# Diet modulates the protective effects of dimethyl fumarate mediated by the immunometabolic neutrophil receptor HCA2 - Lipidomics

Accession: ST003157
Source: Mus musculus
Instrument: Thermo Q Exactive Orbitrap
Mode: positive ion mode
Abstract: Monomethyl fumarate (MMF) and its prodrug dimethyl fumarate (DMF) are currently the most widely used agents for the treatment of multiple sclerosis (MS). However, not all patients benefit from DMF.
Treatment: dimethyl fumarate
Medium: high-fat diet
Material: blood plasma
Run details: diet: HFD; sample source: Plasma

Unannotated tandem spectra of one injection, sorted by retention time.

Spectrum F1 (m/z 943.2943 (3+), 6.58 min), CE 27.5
309.2795 100
310.2838 11
1794.7480 9
795.4441 8
1887.5911 7
1255.8224 7
228.8476 6
447.4049 6
298.1575 5
229.7463 5
203.3174 4

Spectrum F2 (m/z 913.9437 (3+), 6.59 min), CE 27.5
309.2799 100
310.2831 21
1882.2507 8
480.6177 6
354.4781 6
246.7687 5
255.6415 5

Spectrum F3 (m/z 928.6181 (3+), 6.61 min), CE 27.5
309.2793 100
310.2823 15
1777.9000 9
1574.1085 9
1466.5713 8
793.5161 7
1511.8806 7
314.6483 6
228.6056 6
203.8022 5
197.9801 5

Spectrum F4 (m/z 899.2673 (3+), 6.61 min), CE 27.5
309.2800 100
1480.0853 13
1416.1150 12
852.1428 12
310.2851 12
832.9034 12
1534.5896 11
590.4964 10
456.0818 9
221.1405 7

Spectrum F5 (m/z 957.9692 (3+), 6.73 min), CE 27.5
309.2790 100
2140.0627 26
743.9315 19
510.5790 17
507.2641 17
535.6736 16
348.4708 15
310.2829 15

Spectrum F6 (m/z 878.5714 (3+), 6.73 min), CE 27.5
184.0739 100
309.2791 5
901.0729 3
546.5529 3
542.9326 3
432.3549 3

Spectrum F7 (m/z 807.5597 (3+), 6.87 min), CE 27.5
184.0739 100
309.2796 43
185.0767 15
310.2838 13
1394.2372 8
1152.9934 8
1643.5132 8
739.5487 8
933.1304 8
463.1221 7
186.0784 6
205.2044 5
246.2884 5
205.2902 5

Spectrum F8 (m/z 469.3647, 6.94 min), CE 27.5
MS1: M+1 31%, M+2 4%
469.3684 100
91.9538 13
91.9488 12
372.2137 10
360.7316 9
190.1053 7
296.6760 7
169.2118 7
76.8765 7
191.1745 7
140.0840 6

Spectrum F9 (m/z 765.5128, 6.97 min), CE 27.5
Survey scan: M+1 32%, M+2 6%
514.4614 100
638.4547 68
86.0968 32
697.5264 19
146.9823 16
91.9529 13
184.0739 8
582.4897 7
414.4941 6
468.4854 6
401.8240 6
70.9390 5
111.9784 4
59.0408 4

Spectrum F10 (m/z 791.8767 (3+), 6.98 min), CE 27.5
309.2803 100
184.0734 25
310.2814 21
1327.2290 11
359.5515 7
201.1710 6
174.5355 6
224.7435 6

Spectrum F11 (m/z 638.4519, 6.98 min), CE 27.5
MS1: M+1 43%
91.9489 100
91.9544 95
514.4579 94
458.7395 56
76.0989 49
207.9354 48
89.0579 48
174.0738 47
103.8948 46

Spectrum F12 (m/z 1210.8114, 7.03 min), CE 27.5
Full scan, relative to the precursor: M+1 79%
259.1700 100
91.9490 13
203.1081 11
259.1980 4
219.1753 4
1004.1650 4
852.6270 4
1163.4729 4
520.7838 3
1119.3981 3
488.5838 3
274.8494 3
294.1627 3
132.9530 3
86.0962 3

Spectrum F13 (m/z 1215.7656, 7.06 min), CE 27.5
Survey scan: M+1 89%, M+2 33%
1215.7717 100
91.9499 19
91.9549 6
526.1274 6
363.7814 6

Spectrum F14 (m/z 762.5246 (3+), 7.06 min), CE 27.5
309.2796 100
184.0735 20
481.2360 18
310.2837 17
561.9447 9
1066.6355 9
2022.8097 9
1060.9043 8
381.8203 6
338.7635 6
177.1119 6
240.5844 6
237.0699 5
168.4543 5

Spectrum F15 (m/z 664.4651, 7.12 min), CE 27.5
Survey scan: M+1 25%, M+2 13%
540.4779 100
91.9504 37
146.9819 31
664.4611 18
469.8904 10
155.9912 8

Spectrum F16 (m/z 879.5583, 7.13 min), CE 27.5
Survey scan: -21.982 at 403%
91.9539 100
696.4871 62
146.9820 53
184.0742 46
86.0967 35
95.0856 34
121.8365 31
194.1240 31
89.0600 29

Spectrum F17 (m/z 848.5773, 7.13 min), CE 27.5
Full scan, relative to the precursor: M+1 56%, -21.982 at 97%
184.0738 100
91.9530 94
665.5107 67
188.7729 30
89.0595 28
359.7990 27
700.7025 25
685.9490 24
270.0071 24
129.0745 21

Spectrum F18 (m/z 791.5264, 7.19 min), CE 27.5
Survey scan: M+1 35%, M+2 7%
540.4769 100
664.4702 56
86.0967 22
146.9820 18
723.5476 13
91.9524 8
60.0525 4
500.4829 3
618.9374 2
60.0499 2

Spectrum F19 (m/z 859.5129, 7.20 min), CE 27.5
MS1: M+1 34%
540.4775 100
664.4700 48
91.9485 35
91.9549 24
86.0969 21
146.9823 20
429.6919 14
184.0741 14
309.0180 14
520.6839 13
745.0554 12
451.6979 12
185.0800 11
660.3411 11

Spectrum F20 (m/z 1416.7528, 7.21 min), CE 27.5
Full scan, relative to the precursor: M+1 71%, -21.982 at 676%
1087.6958 100
868.9185 26
242.9317 23
347.8428 21
199.2356 20
469.9660 20

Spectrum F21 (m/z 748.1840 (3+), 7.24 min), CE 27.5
309.2794 100
184.0741 73
759.7496 10
310.2851 10
490.6880 7
493.0807 7
242.2192 6
507.9729 6
314.1401 6
161.7256 5
165.3579 5

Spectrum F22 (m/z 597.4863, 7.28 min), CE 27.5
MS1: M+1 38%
81.0704 100
311.2603 58
95.0862 54
67.0548 49
121.1019 47
281.6926 36
83.0863 36
97.1020 34
93.0705 30
79.0549 29
135.1181 28
106.0395 25

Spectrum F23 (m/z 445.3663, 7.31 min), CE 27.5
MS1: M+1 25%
91.9534 100
91.9480 85
97.1014 67
445.3654 55
139.0761 51
307.3045 47
211.0271 43
143.1709 42
131.1295 41

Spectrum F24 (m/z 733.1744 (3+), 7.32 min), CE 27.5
309.2800 100
184.0740 56
310.2829 18
665.5163 10
1335.2584 10
1680.1273 10
1434.7738 10
1020.0677 9
243.1167 8
497.6104 8
185.0761 7

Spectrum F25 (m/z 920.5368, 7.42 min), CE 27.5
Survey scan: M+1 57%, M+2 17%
669.4875 100
146.9822 43
86.0967 25
793.4798 20
852.5498 10
647.5062 7
91.9512 3
489.2421 2
361.2751 2

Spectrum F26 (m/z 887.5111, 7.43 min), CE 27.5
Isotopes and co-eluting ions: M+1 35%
619.4724 100
91.9518 59
146.9824 57
86.0966 35
743.4602 20
266.9006 17
401.2262 17
575.1545 17
596.7244 15
392.2704 15
353.1264 14
83.1106 13

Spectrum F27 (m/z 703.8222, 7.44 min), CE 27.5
184.0740 100
185.0774 27
186.0779 10
309.2790 7
86.0966 4
91.9542 3
91.9489 3
89.0600 3
133.0865 2

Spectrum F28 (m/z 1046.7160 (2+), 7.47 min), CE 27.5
309.2802 100
310.2833 18
670.5046 16
1290.2476 14
480.8837 11
380.5844 9
242.4970 8
194.3635 7
154.7034 7
181.3193 6
147.7762 6

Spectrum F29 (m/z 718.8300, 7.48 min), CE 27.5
309.2789 100
91.9539 64
89.0602 63
133.0866 36
310.2835 34
476.5561 23
692.3705 23
160.9847 22
90.9643 21
67.0446 20
88.8995 19
52.9243 16

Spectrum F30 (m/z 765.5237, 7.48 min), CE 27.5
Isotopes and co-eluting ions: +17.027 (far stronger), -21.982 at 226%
91.9496 100
184.0740 85
582.4539 50
146.9818 45
307.8920 30
226.0864 30
213.9213 30
444.9038 30
106.8584 27
74.9794 25

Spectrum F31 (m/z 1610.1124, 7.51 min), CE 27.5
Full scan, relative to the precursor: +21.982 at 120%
184.0741 100
669.4898 6
619.4821 4
1135.2665 4
628.7286 4
728.0469 4
185.0770 4
146.9816 4
183.0744 3
124.9999 3
301.3309 3
268.3117 3
191.7762 3
203.3308 2
167.5026 2
147.1698 2
129.9313 2

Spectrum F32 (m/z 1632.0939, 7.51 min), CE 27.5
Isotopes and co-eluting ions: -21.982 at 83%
619.4716 100
669.4857 95
146.9820 49
743.4694 35
793.4844 34
802.5393 30
852.5527 28
1088.7020 14
1025.2469 13
218.1749 10
269.8105 10
185.3815 10
216.1158 9
205.7766 8
132.5353 7

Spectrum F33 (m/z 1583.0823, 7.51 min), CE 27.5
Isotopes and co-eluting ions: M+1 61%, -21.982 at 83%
619.4705 100
146.9823 87
669.4903 75
620.4725 73
670.4956 64
569.4582 44
803.5461 30
570.4632 24
694.4650 23
743.4631 22
693.4501 22
581.1504 17
299.3399 14
146.9912 13
189.9094 12
144.3553 11
121.3331 10
125.9309 8

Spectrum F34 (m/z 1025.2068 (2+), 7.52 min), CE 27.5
309.2802 100
310.2841 16
1316.1530 11
248.6166 9
404.3160 8
311.9065 7
174.9065 6
166.6386 6
167.5520 5
199.2571 5

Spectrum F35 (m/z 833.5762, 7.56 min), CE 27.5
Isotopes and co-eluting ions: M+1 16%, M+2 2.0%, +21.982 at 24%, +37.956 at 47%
184.0740 100
185.0776 30
186.0786 20
86.0969 6
187.0820 2

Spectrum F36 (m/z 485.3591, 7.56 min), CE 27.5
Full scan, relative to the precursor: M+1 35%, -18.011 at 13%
485.3596 100
91.9529 65
219.0632 35
280.8076 17

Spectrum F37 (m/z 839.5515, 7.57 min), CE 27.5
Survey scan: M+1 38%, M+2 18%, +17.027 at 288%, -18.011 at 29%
91.9519 100
184.0742 63
473.1813 28
330.4097 22
471.0905 22
268.0246 21
275.9411 21

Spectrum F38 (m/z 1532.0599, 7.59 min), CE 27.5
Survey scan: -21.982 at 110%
146.9824 100
619.4735 90
569.4539 55
434.9178 38
693.4437 36
1315.0200 34
497.0371 31
580.9894 27
113.3207 26
111.1166 26
115.1799 26

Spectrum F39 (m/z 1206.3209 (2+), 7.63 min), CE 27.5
645.4881 100
595.4725 67
778.5354 43
828.5553 42
769.4777 31
1400.4814 21
942.0012 20
1667.3544 19
443.1277 18
1423.2340 18
719.4688 18
743.4623 18
1651.1852 18
864.4627 17
530.5948 16
552.5366 16
567.4775 15
772.3285 15

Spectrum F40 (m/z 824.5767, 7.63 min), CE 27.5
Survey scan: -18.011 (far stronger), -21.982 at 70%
184.0740 100
91.9519 17
641.5133 10
86.0965 7
175.0054 5
167.8571 4
160.9639 4

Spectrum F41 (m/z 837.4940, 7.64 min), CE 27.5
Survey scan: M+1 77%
146.9822 100
91.9489 76
184.0743 58
91.9551 48
596.4648 40
699.7686 30
190.7814 24
81.0075 22

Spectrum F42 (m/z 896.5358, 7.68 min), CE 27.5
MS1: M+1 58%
645.4875 100
146.9823 49
86.0967 28
769.4800 24
828.5511 13
623.5070 9
91.9533 7
337.2768 5
489.2380 2
465.2410 2

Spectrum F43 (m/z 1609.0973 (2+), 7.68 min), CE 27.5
645.4886 100
828.5532 56
769.4819 49
646.4918 35
595.4714 24
778.5273 24
829.5592 22
619.4731 22
719.4679 21
802.5389 20
620.4781 18
770.4873 15
743.4671 15
669.4822 13
779.5425 12
803.5485 11
744.4690 11
596.4782 11

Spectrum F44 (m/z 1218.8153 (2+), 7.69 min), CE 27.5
645.4869 100
646.4957 42
769.4835 42
828.5590 38
619.4735 31
743.4764 31
669.4934 30
770.4824 20
829.5543 20
595.4742 18
620.4794 16
802.5428 16
1750.3956 15
1125.5330 15
778.5425 15
652.4626 13
852.5748 12
541.9365 12

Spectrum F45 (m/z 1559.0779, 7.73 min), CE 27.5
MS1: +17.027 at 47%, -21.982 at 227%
146.9817 100
184.0735 82
645.4908 75
595.4747 48
619.4735 44
646.4913 43
1393.1508 42
596.4733 41
743.4788 40
620.4732 34
251.2712 32
349.7329 31
170.3729 25
277.9656 25
134.6565 19
130.6029 18
133.5733 17
108.5057 16

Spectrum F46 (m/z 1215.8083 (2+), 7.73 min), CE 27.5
595.4721 100
719.4721 91
645.4901 83
778.5433 75
828.5575 61
769.4825 51
596.4723 41
720.4797 38
646.4918 30
2088.2151 30
1497.8441 27
860.0565 26
270.8303 16
166.8379 15
168.1603 14

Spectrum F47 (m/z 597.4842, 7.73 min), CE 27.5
91.9489 100
91.0547 60
95.0861 55
81.0708 46
67.0548 38
135.1179 35
444.9274 34
556.2367 34
568.4291 34
251.7177 32
83.0858 32
196.2005 31
109.1022 29
90.8955 26

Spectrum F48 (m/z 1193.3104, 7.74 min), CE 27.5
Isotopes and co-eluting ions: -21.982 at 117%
645.4831 100
146.9827 84
91.9482 67
91.9542 60
828.5563 38
595.4664 38
489.4399 30
607.7595 29
510.3787 28
242.1746 28

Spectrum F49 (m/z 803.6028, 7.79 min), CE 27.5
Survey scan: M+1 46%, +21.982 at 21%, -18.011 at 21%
184.0739 100
86.0967 7
146.9823 6
620.4750 5

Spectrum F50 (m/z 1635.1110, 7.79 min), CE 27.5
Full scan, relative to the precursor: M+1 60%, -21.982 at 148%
645.4877 100
646.4911 54
769.4815 28
146.9823 26
828.5536 21
770.4842 17
829.5577 13
623.5059 7
198.0896 4
489.2377 4
624.5090 4
337.2744 4

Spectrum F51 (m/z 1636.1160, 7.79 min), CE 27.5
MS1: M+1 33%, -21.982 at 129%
646.4908 100
645.4877 81
146.9823 38
647.4931 34
770.4838 31
184.0739 30
769.4829 25
829.5577 21
828.5498 13
771.4884 13
623.5023 8
624.5117 7
198.0895 6
830.5620 6
337.2755 5
646.5998 3
625.5092 3
489.2421 3

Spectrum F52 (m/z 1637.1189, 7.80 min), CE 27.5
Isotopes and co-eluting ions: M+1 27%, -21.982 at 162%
646.4902 100
184.0741 86
647.4929 71
645.4881 71
146.9822 50
770.4871 33
769.4805 21
829.5613 21
771.4876 19
648.5012 17
830.5638 15
828.5536 11
595.4747 10
489.2359 7
595.7823 6
499.1075 6
337.2748 6
944.5853 5

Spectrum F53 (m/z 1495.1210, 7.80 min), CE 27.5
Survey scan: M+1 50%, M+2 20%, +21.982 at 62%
184.0739 100
507.7932 7
824.0920 5
146.9835 4
537.5576 4
404.2928 4
195.1928 4
144.0789 3

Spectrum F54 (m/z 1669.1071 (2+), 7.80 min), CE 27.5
645.4875 100
828.5561 54
769.4844 44
646.4873 28
829.5613 27
770.4914 12
623.5077 9
595.4695 8
927.6481 7
884.2435 7
1387.2180 7
682.9069 6
389.1477 6
337.2763 5
401.6017 5
246.6071 5

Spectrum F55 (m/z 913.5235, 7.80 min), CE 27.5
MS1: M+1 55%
645.4880 100
146.9818 53
86.0967 29
769.4780 26
91.9536 22
682.4835 11
547.0936 10
729.7053 10
90.0034 10
204.9054 10
75.0712 10
67.0405 9

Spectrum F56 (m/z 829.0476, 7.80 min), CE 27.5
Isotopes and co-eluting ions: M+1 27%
645.4875 100
146.9822 91
86.0967 42
646.4922 13
337.2744 9
769.4821 8
623.5043 7
91.9543 7
489.2387 5
91.9479 4
95.0858 4
81.0704 4
119.0860 3
67.0546 3
109.1016 3
91.0544 3
71.0732 3
93.0704 2

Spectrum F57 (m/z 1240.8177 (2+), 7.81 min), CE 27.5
645.4875 100
828.5541 60
769.4811 47
595.4722 39
778.5414 30
646.4933 26
719.4635 25
829.5620 14
596.4775 10
779.5457 8
770.4922 8
573.4915 7
720.4672 6
970.8480 5
436.2873 5
337.2717 5
266.7792 4

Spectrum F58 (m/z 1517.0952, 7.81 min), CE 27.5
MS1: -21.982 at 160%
528.4730 100
645.4857 86
652.4651 58
184.0737 48
146.9821 30
769.4756 27
828.5393 26
116.1056 22
886.4998 21
402.4132 20
603.7678 20
366.9650 20
230.3573 19
411.1337 19
129.7689 18
139.6523 18
288.8564 18
114.4704 18

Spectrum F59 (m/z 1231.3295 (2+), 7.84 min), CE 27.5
645.4875 100
828.5540 37
769.4818 35
646.4918 28
770.4847 14
829.5639 14
623.5075 8
645.3801 5
1585.4645 3
1435.8640 3
337.2758 3
2167.3545 3
826.5474 3
767.6417 3
546.6545 3
489.2381 2
297.3214 2
280.9353 2

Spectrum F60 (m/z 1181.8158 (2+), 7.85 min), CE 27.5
595.4719 100
778.5317 68
719.4639 66
645.4859 65
769.4894 32
596.4774 31
828.5585 23
720.4734 19
573.4922 19
779.5382 18
1661.3602 12
507.7256 9
284.6071 8
325.2321 8
163.1919 6
178.3044 6
